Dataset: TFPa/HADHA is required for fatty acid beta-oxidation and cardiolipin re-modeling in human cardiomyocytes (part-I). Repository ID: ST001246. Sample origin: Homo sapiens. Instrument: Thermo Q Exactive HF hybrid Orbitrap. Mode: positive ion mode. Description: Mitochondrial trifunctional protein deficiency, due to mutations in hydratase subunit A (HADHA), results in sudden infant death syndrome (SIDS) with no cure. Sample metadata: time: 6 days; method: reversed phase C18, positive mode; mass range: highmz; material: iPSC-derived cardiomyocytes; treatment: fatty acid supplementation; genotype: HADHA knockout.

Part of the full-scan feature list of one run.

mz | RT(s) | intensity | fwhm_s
1745.084 | 265 | 5.6e4 | 2
1664.089 | 265 | 5.6e4 | 3
1766.047 | 265 | 4.9e4 | 1
1362.007 | 265 | 4.5e4 | 3
1486.086 | 266 | 5.7e4 | 4
1640.090 | 266 | 4.8e4 | 1
1662.069 | 266 | 4.5e4 | 3
1219.728 | 266 | 4.1e4 | 3
1275.758 | 268 | 2.5e5 | 3
1487.089 | 268 | 5.7e4 | 4
1508.064 | 268 | 4.2e4 | 3
1497.100 | 268 | 3.7e4 | 3
1511.088 | 268 | 8.7e4 | 2
1532.067 | 268 | 7.1e4 | 2
1521.103 | 268 | 5.4e4 | 2
1252.281 | 268 | 5.1e4 | 3
1391.529 | 268 | 4.9e4 | 3
1547.119 | 268 | 4.8e4 | 2
1621.052 | 268 | 4.6e4 | 4
1739.993 | 268 | 4.4e4 | 3
1590.047 | 268 | 4.3e4 | 1
1239.273 | 268 | 4.0e4 | 4
1241.787 | 268 | 3.7e4 | 3
1253.780 | 268 | 1.0e5 | 3
1267.749 | 268 | 4.7e4 | 3
1721.997 | 268 | 4.7e4 | 2
1762.990 | 268 | 4.7e4 | 3
1683.040 | 268 | 4.2e4 | 3
1735.970 | 268 | 3.8e4 | 5
1228.276 | 268 | 3.8e4 | 3
1269.252 | 268 | 3.7e4 | 3
1230.283 | 268 | 4.4e4 | 3
1222.302 | 268 | 4.2e4 | 2
1703.027 | 268 | 4.1e4 | 4
1740.995 | 268 | 4.0e4 | 3
1716.989 | 268 | 3.9e4 | 3
1281.758 | 268 | 3.9e4 | 3
1636.016 | 268 | 3.8e4 | 3
1693.054 | 268 | 3.8e4 | 2
1558.086 | 269 | 3.9e5 | 2
